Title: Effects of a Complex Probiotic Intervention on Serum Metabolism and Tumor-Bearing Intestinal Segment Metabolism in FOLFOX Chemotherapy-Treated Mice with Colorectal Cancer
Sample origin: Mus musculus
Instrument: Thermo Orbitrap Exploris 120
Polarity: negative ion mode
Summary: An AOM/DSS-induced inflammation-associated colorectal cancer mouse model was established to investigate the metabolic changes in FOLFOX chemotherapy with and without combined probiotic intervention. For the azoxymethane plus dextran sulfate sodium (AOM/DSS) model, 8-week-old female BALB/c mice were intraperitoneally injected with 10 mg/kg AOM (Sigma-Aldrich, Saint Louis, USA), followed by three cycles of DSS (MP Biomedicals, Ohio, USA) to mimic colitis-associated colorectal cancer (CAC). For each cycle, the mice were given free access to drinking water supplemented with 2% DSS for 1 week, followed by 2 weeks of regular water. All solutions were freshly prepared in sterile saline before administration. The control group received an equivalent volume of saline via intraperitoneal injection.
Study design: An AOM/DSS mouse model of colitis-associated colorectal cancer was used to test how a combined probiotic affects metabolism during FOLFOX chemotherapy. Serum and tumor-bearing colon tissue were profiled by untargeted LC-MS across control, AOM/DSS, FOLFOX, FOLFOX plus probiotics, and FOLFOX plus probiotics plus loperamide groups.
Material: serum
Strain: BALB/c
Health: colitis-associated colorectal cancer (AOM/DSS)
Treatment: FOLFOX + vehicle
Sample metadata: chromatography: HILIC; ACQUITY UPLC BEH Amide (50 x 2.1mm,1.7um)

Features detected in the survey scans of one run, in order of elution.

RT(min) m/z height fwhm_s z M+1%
0.48 840.491 1.3e6 3 1 35
0.48 890.505 1.2e6 4 1 43
0.48 194.045 1.2e6 4 - -
0.48 886.477 1.1e6 5 1 52
0.48 884.477 9.8e5 5 1 52
0.48 888.507 9.4e5 5 1 55
0.48 184.822 5.7e5 3 - -
0.48 271.976 5.6e5 5 - -
0.48 151.947 5.1e5 13 - -
0.48 197.042 4.3e5 3 - -
0.48 403.187 3.9e5 3 - -
0.48 1011.640 3.7e5 3 - -
0.48 71.050 2.9e5 4 - -
0.48 1036.641 1.9e5 4 - -
0.49 900.631 8.1e5 4 - -
0.49 860.477 6.3e5 4 1 64
0.49 141.091 6.1e5 5 - -
0.49 140.985 6.1e5 7 - -
0.49 874.610 5.7e5 4 - -
0.49 273.974 5.2e5 4 - -
0.49 256.965 3.7e5 3 - -
0.49 787.593 3.3e5 4 - -
0.49 924.628 3.1e5 4 - -
0.49 312.225 3.1e5 3 - -
0.49 163.895 2.0e5 3 - -
0.50 210.007 1.9e6 4 - -
0.50 445.139 1.6e6 3 - -
0.50 125.035 1.6e6 3 - -
0.50 443.142 1.5e6 3 - -
0.50 871.687 1.4e6 7 - -
0.50 363.216 1.3e6 3 - -
0.50 208.064 1.0e6 5 - -
0.50 789.609 8.4e5 7 - -
0.50 531.298 5.7e5 4 - -
0.50 496.271 5.6e5 6 - -
0.50 473.361 5.0e5 12 - -
0.51 189.003 1.3e6 3 - -
0.51 425.254 1.1e6 4 - -
0.51 821.563 1.1e6 7 1 42
0.51 846.575 8.8e5 5 - -
0.51 172.957 6.4e5 7 - -
0.51 156.990 5.1e5 11 - -
0.51 119.016 4.5e5 6 - -
0.51 258.963 3.8e5 3 - -
0.51 926.602 3.6e5 3 1 57
0.51 227.164 3.3e5 4 - -
0.51 783.515 2.4e5 5 - -
0.51 222.763 2.2e5 5 - -
0.53 904.641 1.7e6 3 - -
0.53 154.947 9.2e5 14 - -
0.53 974.601 8.7e5 5 1 51
0.53 217.002 7.7e5 9 - -
0.53 168.102 5.6e5 3 - -
0.53 145.036 5.3e5 3 - -
0.53 178.050 3.3e5 4 - -
0.53 947.571 3.2e5 13 - -
0.53 295.153 2.9e5 5 - -
0.53 601.408 2.4e5 3 - -
0.53 124.971 2.0e5 5 - -
0.54 982.648 1.7e6 2 - -
0.54 164.034 1.6e6 3 - -
0.54 912.507 1.2e6 6 1 59
0.54 1022.590 9.0e5 3 - -
0.54 880.642 9.0e5 3 - -
0.54 159.102 6.4e5 5 - -
0.54 948.625 5.7e5 4 - -
0.54 537.024 5.4e5 6 - -
0.54 127.076 4.4e5 3 - -
0.54 227.127 4.2e5 11 - -
0.54 127.039 3.7e5 7 - -
0.54 97.040 3.6e5 16 - -
0.54 120.045 2.4e5 3 - -
0.55 888.570 1.7e6 3 1 68
0.55 828.587 1.7e6 3 1 55
0.55 906.615 1.6e6 3 1 58
0.55 850.592 1.5e6 4 1 55
0.55 882.614 1.1e6 3 - -
0.55 196.010 1.1e6 3 - -
0.55 875.592 8.8e5 3 - -
0.55 958.648 8.0e5 3 - -
0.55 147.029 7.7e5 5 - -
0.55 98.954 7.5e5 3 - -
0.55 180.033 6.7e5 5 - -
0.55 175.096 5.5e5 4 - -
0.55 255.086 5.3e5 7 - -
0.55 955.620 4.7e5 3 - -
0.55 480.107 4.3e5 4 - -
0.55 520.244 4.0e5 18 - -
0.55 591.459 3.8e5 9 - -
0.55 83.013 2.5e5 5 - -
0.55 146.024 1.7e5 7 - -
0.56 96.623 2.1e6 3 - -
0.56 800.553 1.6e6 3 1 59
0.56 920.600 1.0e6 3 - -
0.56 327.106 8.7e5 5 - -
0.56 345.205 8.6e5 5 - -
0.56 832.612 6.4e5 4 - -
0.56 557.360 4.6e5 3 - -
0.56 159.064 3.9e5 10 - -
0.56 544.017 3.8e5 3 - -
0.56 109.040 3.7e5 8 - -
0.56 789.563 3.7e5 3 - -
0.56 89.175 3.6e5 3 - -
0.57 86.060 2.2e6 4 - -
0.57 93.845 1.7e6 2 - -
0.57 770.508 1.5e6 3 1 54
0.57 862.556 1.1e6 3 - -
0.57 924.556 1.1e6 3 1 40
0.57 826.594 1.1e6 4 1 71
0.57 86.172 1.0e6 3 - -
0.57 519.403 1.0e6 9 - -
0.57 542.019 6.8e5 3 - -
0.57 579.495 6.7e5 7 - -
0.57 810.504 6.5e5 3 - -
0.57 336.147 6.4e5 3 - -
0.57 952.586 6.1e5 3 - -
0.57 765.560 6.0e5 4 - -
0.57 537.413 5.5e5 3 - -
0.57 85.836 4.6e5 3 - -
0.57 593.475 4.6e5 9 - -
0.57 86.508 4.5e5 3 - -
0.57 267.070 4.4e5 5 - -
0.57 365.180 3.8e5 4 - -
0.57 994.559 3.1e5 4 - -
0.57 106.040 3.0e5 9 - -
0.57 103.039 2.6e5 4 - -
0.58 80.279 2.0e6 3 - -
0.58 93.509 1.8e6 3 - -
0.58 83.394 1.8e6 3 - -
0.58 83.057 1.7e6 3 - -
0.58 577.480 1.6e6 5 1 29
0.58 838.555 1.5e6 3 1 63
0.58 793.545 1.3e6 3 - -
0.58 744.493 1.2e6 3 1 39
0.58 575.465 1.1e6 6 1 38
0.58 928.587 1.1e6 3 1 45
0.58 808.616 9.9e5 4 1 58
0.58 80.390 9.3e5 3 - -
0.58 83.170 8.9e5 3 - -
0.58 86.284 8.6e5 3 - -
0.58 365.195 8.0e5 5 - -
0.58 535.398 8.0e5 4 1 39
0.58 83.505 7.8e5 3 - -
0.58 83.281 5.4e5 3 - -
0.58 353.231 5.2e5 4 - -
0.58 249.076 4.3e5 7 - -
0.58 551.465 4.2e5 8 - -
0.58 86.396 4.1e5 3 - -
0.58 573.449 3.6e5 11 - -
0.58 262.143 2.8e5 5 - -
0.58 86.732 2.5e5 3 - -
0.59 786.503 1.9e6 3 1 47
0.59 720.493 1.6e6 3 1 46
0.59 732.494 1.3e6 3 1 54
0.59 93.621 1.2e6 3 - -
0.59 87.837 1.0e6 3 - -
0.59 794.566 9.1e5 3 - -
0.59 734.509 7.4e5 3 - -
0.59 718.477 6.7e5 3 - -
0.59 708.493 6.0e5 4 - -
0.59 529.329 5.4e5 4 - -
0.59 87.949 4.8e5 4 - -
0.59 265.106 4.2e5 4 - -
0.59 694.478 4.0e5 4 - -
0.59 84.947 4.0e5 4 - -
0.59 522.421 2.4e5 7 - -
0.59 187.096 2.2e5 5 - -
0.60 85.171 1.5e6 5 - -
0.60 301.102 1.5e6 3 - -
0.60 201.112 9.0e5 8 - -
0.60 194.048 8.4e5 7 - -
0.60 85.282 6.6e5 4 - -
0.60 173.117 4.7e5 4 - -
0.60 421.330 3.2e5 3 - -
0.60 1008.622 2.7e5 3 - -
0.60 98.024 2.6e5 7 - -
0.60 641.087 2.2e5 8 - -
0.61 91.066 1.5e6 5 - -
0.61 397.330 5.1e5 3 - -
0.61 145.086 5.0e5 6 - -
0.61 204.145 4.2e5 3 - -
0.61 339.106 3.6e5 3 - -
0.61 465.356 2.7e5 5 - -
0.62 799.556 1.0e6 5 - -
0.62 793.535 7.6e5 6 - -
0.62 343.101 6.1e5 5 - -
0.64 84.723 1.9e6 5 - -
0.64 142.060 1.5e6 3 - -
0.64 266.138 1.5e6 3 - -
0.64 782.596 1.3e6 7 - -
0.64 82.056 1.2e6 3 - -
0.64 755.575 1.2e6 7 - -
0.64 803.560 1.1e6 3 - -
0.64 756.549 9.9e5 3 - -
0.64 84.834 9.7e5 4 - -
0.64 906.611 9.1e5 5 1 33
0.64 937.597 8.5e5 4 1 71
0.64 163.025 8.4e5 3 - -
0.64 82.280 7.9e5 3 - -
0.64 228.159 7.7e5 5 - -
